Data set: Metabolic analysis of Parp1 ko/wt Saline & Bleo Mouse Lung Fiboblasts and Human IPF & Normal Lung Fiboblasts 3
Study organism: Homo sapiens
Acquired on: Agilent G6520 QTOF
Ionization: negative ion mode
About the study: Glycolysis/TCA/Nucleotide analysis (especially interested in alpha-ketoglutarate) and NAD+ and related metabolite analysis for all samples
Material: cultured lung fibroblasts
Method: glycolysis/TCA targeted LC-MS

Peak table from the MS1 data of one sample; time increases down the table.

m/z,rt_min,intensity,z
169.983,14.49,4.9e2,-
197.807,14.51,8.2e2,-
253.217,14.51,6.6e2,-
174.954,14.52,9.7e2,-
199.804,14.52,6.6e2,-
193.054,14.54,7.7e2,-
223.022,14.54,7.1e2,-
145.017,14.56,8.2e2,-
130.089,14.57,5.2e2,-
195.812,14.59,5.8e2,-
192.956,14.59,5.4e2,-
299.005,14.61,8.2e2,-
1008.010,14.61,6.1e2,-
206.003,14.62,8.8e2,-
331.056,14.66,8.0e2,-
102.054,14.66,7.1e2,-
301.063,14.66,6.2e2,-
989.016,14.66,5.2e2,-
194.906,14.66,5.1e2,-
102.057,14.67,7.0e2,-
241.958,14.67,6.2e2,-
225.985,14.67,5.3e2,-
219.977,14.69,9.3e2,-
184.001,14.69,8.8e2,-
145.012,14.71,9.5e2,-
909.057,14.72,5.0e2,-
339.029,14.74,7.2e2,-
728.995,14.74,4.9e2,-
305.022,14.76,8.3e2,-
241.214,14.77,1.0e3,-
193.050,14.77,7.3e2,-
176.982,14.77,6.9e2,-
171.101,14.79,6.4e2,-
173.003,14.81,9.7e2,-
1005.969,14.81,9.2e2,-
513.297,14.81,5.3e2,-
130.085,14.82,5.9e2,-
635.356,14.82,5.7e2,-
299.004,14.84,1.0e3,-
171.138,14.84,8.9e2,-
989.016,14.84,6.3e2,-
305.024,14.84,5.8e2,-
982.742,14.84,5.3e2,-
939.997,14.84,5.2e2,-
177.036,14.86,5.0e2,-
193.055,14.87,7.9e2,-
345.085,14.89,7.7e2,-
263.053,14.89,6.4e2,-
325.018,14.91,1.2e3,-
316.062,14.91,5.5e2,-
160.061,14.92,1.2e3,-
145.014,14.92,9.5e2,-
1007.994,14.92,6.3e2,-
305.020,14.92,5.0e2,-
274.051,14.94,1.0e3,-
204.008,14.94,5.6e2,-
489.281,14.94,5.0e2,-
227.203,14.97,7.6e2,-
136.934,14.97,6.0e2,-
195.030,14.97,5.3e2,-
152.935,14.97,5.1e2,-
276.045,14.97,5.0e2,-
470.254,14.99,8.9e2,-
693.968,15.02,5.6e2,-
116.072,15.04,7.4e2,-
208.071,15.04,5.9e2,-
173.960,15.04,5.5e2,-
503.278,15.04,5.5e2,-
269.244,15.04,5.1e2,-
199.168,15.06,6.0e2,-
728.988,15.07,5.5e2,-
487.284,15.09,1.1e3,-
194.904,15.09,5.1e2,-
276.050,15.11,5.2e2,-
299.006,15.12,7.4e2,-
709.937,15.12,5.4e2,-
339.029,15.14,9.3e2,-
1080.007,15.14,7.3e2,-
327.012,15.14,6.9e2,-
581.956,15.16,8.4e2,-
176.983,15.16,5.1e2,-
121.031,15.17,9.4e2,-
129.091,15.17,6.6e2,-
173.956,15.17,6.4e2,-
176.044,15.19,1.1e3,-
339.033,15.19,7.5e2,-
345.090,15.19,5.8e2,-
220.030,15.19,5.7e2,-
513.300,15.19,5.0e2,-
197.808,15.21,9.2e2,-
250.037,15.22,6.4e2,-
218.028,15.27,9.2e2,-
1063.020,15.29,8.0e2,-
156.988,15.29,6.6e2,-
269.242,15.29,6.1e2,-
887.982,15.29,5.6e2,-
223.019,15.31,8.8e2,-
882.022,15.31,7.5e2,-
961.005,15.31,7.1e2,-
250.980,15.31,7.0e2,-
305.020,15.31,6.9e2,-
935.969,15.31,6.8e2,-
176.042,15.31,6.0e2,-
728.999,15.31,5.4e2,-
707.996,15.31,5.3e2,-
909.049,15.31,5.0e2,-
233.923,15.32,9.0e2,-
423.087,15.32,6.1e2,-
1034.993,15.34,5.0e2,-
116.971,15.36,1.1e3,-
193.053,15.37,7.7e2,-
130.086,15.39,7.9e2,-
173.005,15.41,1.1e3,-
939.997,15.41,5.4e2,-
116.969,15.42,9.6e2,-
160.841,15.42,7.9e2,-
174.990,15.42,6.3e2,-
234.921,15.44,1.1e3,-
327.016,15.44,5.7e2,-
489.278,15.44,5.3e2,-
223.021,15.46,7.6e2,-
312.907,15.46,5.7e2,-
136.890,15.47,5.9e2,-
311.171,15.47,5.6e2,-
116.072,15.47,4.9e2,-
234.919,15.49,9.7e2,-
299.001,15.49,7.0e2,-
709.936,15.49,6.1e2,-
635.360,15.49,5.2e2,-
195.031,15.51,6.9e2,-
192.957,15.54,6.8e2,-
437.082,15.54,5.7e2,-
982.399,15.54,4.9e2,-
999.018,15.59,5.4e2,-
208.070,15.61,6.0e2,-
288.117,15.62,8.3e2,-
217.992,15.64,1.1e3,-
145.013,15.64,8.8e2,-
197.969,15.64,7.9e2,-
235.178,15.64,6.5e2,-
142.019,15.64,5.7e2,-
311.166,15.64,5.6e2,-
470.254,15.66,9.0e2,-
287.910,15.66,6.9e2,-
1005.971,15.67,8.7e2,-
320.090,15.67,7.6e2,-
171.137,15.69,1.1e3,-
856.981,15.69,1.0e3,-
345.089,15.69,7.2e2,-
160.843,15.69,5.8e2,-
984.013,15.71,9.8e2,-
253.217,15.71,6.7e2,-
269.247,15.71,5.2e2,-
197.806,15.72,1.0e3,-
513.293,15.72,5.3e2,-
285.102,15.74,8.2e2,-
982.316,15.74,8.1e2,-
693.973,15.74,6.0e2,-
162.837,15.74,5.9e2,-
1008.007,15.74,5.5e2,-
327.014,15.74,5.3e2,-
134.892,15.76,1.2e3,-
195.032,15.76,6.5e2,-
241.220,15.77,9.9e2,-
176.045,15.77,9.1e2,-
233.924,15.77,7.6e2,-
253.213,15.77,7.6e2,-
325.018,15.79,1.2e3,-
284.269,15.79,7.4e2,-
136.889,15.79,6.8e2,-
234.922,15.84,9.8e2,-
305.024,15.86,7.1e2,-
235.176,15.86,5.9e2,-
211.931,15.86,5.7e2,-
218.002,15.86,5.1e2,-
281.247,15.87,1.0e3,-
195.810,15.87,8.6e2,-
978.976,15.87,6.6e2,-
489.276,15.87,6.2e2,-
146.044,15.89,7.8e2,-
305.018,15.91,5.4e2,-
270.936,15.91,5.4e2,-
330.919,15.92,7.8e2,-
336.896,15.92,6.0e2,-
129.090,15.92,6.0e2,-
227.201,15.94,9.7e2,-
285.097,15.94,7.8e2,-
193.054,15.94,6.6e2,-
709.939,15.94,5.2e2,-
130.085,15.96,6.2e2,-
345.087,15.96,5.9e2,-
436.076,15.97,8.8e2,-
1176.245,15.97,7.1e2,-
209.934,15.99,9.0e2,-
292.890,15.99,7.6e2,-
235.181,15.99,7.4e2,-
174.990,16.02,7.3e2,-
121.031,16.02,7.0e2,-
958.235,16.02,6.4e2,-
223.017,16.02,5.3e2,-
645.447,16.04,7.0e2,-
312.905,16.04,6.8e2,-
299.004,16.06,7.8e2,-
136.889,16.06,7.2e2,-
489.272,16.06,4.9e2,-
130.089,16.07,7.4e2,-
269.246,16.07,5.5e2,-
330.915,16.09,5.7e2,-
248.043,16.11,8.2e2,-
112.984,16.11,5.3e2,-
635.356,16.12,5.7e2,-
223.021,16.14,7.4e2,-
171.134,16.16,8.0e2,-
327.012,16.17,6.2e2,-
339.033,16.17,5.5e2,-
281.245,16.19,1.1e3,-
142.018,16.19,7.6e2,-
305.022,16.19,7.0e2,-
208.073,16.19,5.5e2,-
364.887,16.22,9.4e2,-
193.052,16.24,7.1e2,-
177.037,16.26,5.3e2,-
250.978,16.27,8.3e2,-
1080.013,16.27,5.9e2,-
197.807,16.27,5.7e2,-
1007.995,16.29,6.7e2,-
176.987,16.29,6.7e2,-
311.168,16.31,5.4e2,-
387.021,16.31,5.1e2,-
143.047,16.32,1.1e3,-
208.071,16.32,6.3e2,-
259.022,16.34,5.8e2,-
234.925,16.34,5.5e2,-
309.076,16.36,6.9e2,-
285.101,16.37,8.0e2,-
330.919,16.37,6.5e2,-
263.051,16.39,7.0e2,-
194.906,16.41,1.1e3,-
176.982,16.41,5.5e2,-
174.988,16.41,5.4e2,-
1080.003,16.42,8.9e2,-
1063.021,16.42,8.1e2,-
235.178,16.42,7.6e2,-
693.970,16.42,7.0e2,-
223.020,16.42,6.1e2,-
310.903,16.42,5.6e2,-
173.954,16.42,5.3e2,-
940.007,16.42,5.1e2,-
250.979,16.47,8.3e2,-
199.168,16.47,5.8e2,-
192.958,16.47,5.7e2,-
158.083,16.49,5.4e2,-
192.068,16.49,5.0e2,-
116.967,16.51,1.2e3,-
982.293,16.52,8.8e2,-
513.288,16.52,5.7e2,-
755.982,16.54,9.7e2,-
292.894,16.54,6.6e2,-
728.991,16.54,5.5e2,-
284.264,16.56,8.5e2,-
339.030,16.56,7.6e2,-
345.085,16.56,7.0e2,-
489.286,16.56,5.7e2,-
116.970,16.57,1.1e3,-
176.044,16.57,9.3e2,-
176.986,16.57,7.3e2,-
299.003,16.57,6.8e2,-
287.912,16.57,6.6e2,-
309.094,16.57,6.5e2,-
223.020,16.57,6.4e2,-
856.979,16.59,8.2e2,-
309.099,16.59,7.7e2,-
318.070,16.59,5.2e2,-
285.099,16.61,9.4e2,-
121.031,16.61,9.4e2,-
156.944,16.61,7.3e2,-
209.933,16.62,1.1e3,-
996.275,16.64,9.6e2,-
305.021,16.64,9.1e2,-
709.939,16.64,5.6e2,-
155.947,16.64,5.0e2,-
330.919,16.66,8.1e2,-
92.928,16.66,5.4e2,-
136.935,16.69,9.3e2,-
250.980,16.69,8.9e2,-
248.045,16.69,7.4e2,-
263.055,16.69,6.6e2,-
336.898,16.69,6.1e2,-
136.892,16.71,7.8e2,-
882.021,16.71,6.1e2,-
329.035,16.71,6.1e2,-
503.269,16.71,5.4e2,-
187.098,16.71,5.2e2,-
909.053,16.71,5.0e2,-
227.200,16.72,9.2e2,-
176.983,16.74,6.3e2,-
635.352,16.74,5.8e2,-
209.064,16.74,5.6e2,-
255.822,16.76,6.3e2,-
1007.997,16.76,6.1e2,-
199.170,16.76,5.2e2,-
271.084,16.76,5.0e2,-
316.064,16.76,4.9e2,-
248.047,16.77,7.4e2,-
513.294,16.77,5.1e2,-
187.093,16.79,6.6e2,-
272.089,16.79,5.3e2,-
257.818,16.81,5.8e2,-
339.029,16.81,5.8e2,-
250.981,16.81,5.5e2,-
188.055,16.82,1.1e3,-
234.924,16.82,6.9e2,-
208.071,16.82,6.3e2,-
135.030,16.84,1.1e3,-
197.805,16.86,6.2e2,-
129.090,16.87,6.9e2,-
145.048,16.87,5.5e2,-
433.292,16.87,5.2e2,-
115.076,16.89,1.1e3,-
981.700,16.89,5.4e2,-
173.077,16.89,5.2e2,-
129.020,16.92,9.2e2,-
161.045,16.92,7.6e2,-
177.038,16.92,6.3e2,-
187.099,16.94,1.0e3,-
193.052,16.94,8.8e2,-
173.957,16.96,7.8e2,-
152.937,16.96,6.6e2,-
629.127,16.96,6.5e2,-
173.081,16.96,6.1e2,-
258.036,16.97,1.1e3,-
629.138,16.97,6.4e2,-
258.040,17.01,9.7e2,-
300.047,17.01,8.7e2,-
121.033,17.01,8.2e2,-
234.923,17.01,6.7e2,-
176.983,17.01,5.2e2,-
1034.990,17.02,5.2e2,-
332.043,17.06,6.9e2,-
130.088,17.06,5.4e2,-
278.033,17.07,6.7e2,-
235.988,17.07,6.5e2,-
882.022,17.07,6.3e2,-
142.022,17.07,4.9e2,-
982.303,17.09,8.8e2,-
581.956,17.09,7.9e2,-
235.178,17.09,6.9e2,-
223.019,17.11,5.1e2,-
134.896,17.12,8.9e2,-
286.963,17.12,7.2e2,-
489.035,17.12,6.0e2,-
958.241,17.12,5.7e2,-
193.054,17.14,7.6e2,-
384.970,17.14,5.0e2,-
318.979,17.16,7.3e2,-
171.101,17.17,9.7e2,-
248.040,17.17,8.2e2,-
311.167,17.17,6.9e2,-
270.951,17.17,5.6e2,-
334.953,17.17,5.2e2,-
356.987,17.19,1.2e3,-
174.955,17.19,1.1e3,-
302.531,17.19,7.3e2,-
414.977,17.19,6.3e2,-
155.946,17.19,5.8e2,-
230.998,17.19,5.6e2,-
357.087,17.21,1.2e3,-
983.994,17.21,1.1e3,-
628.051,17.21,8.9e2,-
644.029,17.21,7.9e2,-
171.137,17.22,1.0e3,-
784.147,17.22,7.3e2,-
192.955,17.22,6.6e2,-
290.032,17.22,6.1e2,-
130.086,17.22,6.0e2,-
435.072,17.22,5.1e2,-
1005.969,17.24,1.0e3,-
138.981,17.24,8.5e2,-
324.943,17.24,6.9e2,-
785.973,17.24,5.9e2,-
989.014,17.24,5.7e2,-
223.016,17.24,5.6e2,-
287.949,17.26,7.9e2,-
312.906,17.26,7.8e2,-
856.980,17.26,7.4e2,-
940.000,17.26,6.3e2,-
174.049,17.26,6.2e2,-
305.032,17.27,8.1e2,-
330.916,17.27,7.2e2,-
168.988,17.27,7.1e2,-
270.938,17.27,6.7e2,-
136.890,17.27,5.8e2,-
116.069,17.27,5.5e2,-
193.051,17.31,7.8e2,-
269.249,17.32,6.6e2,-
227.199,17.34,7.9e2,-
158.081,17.34,5.5e2,-
233.922,17.36,9.6e2,-
587.028,17.36,6.7e2,-
223.020,17.36,6.0e2,-
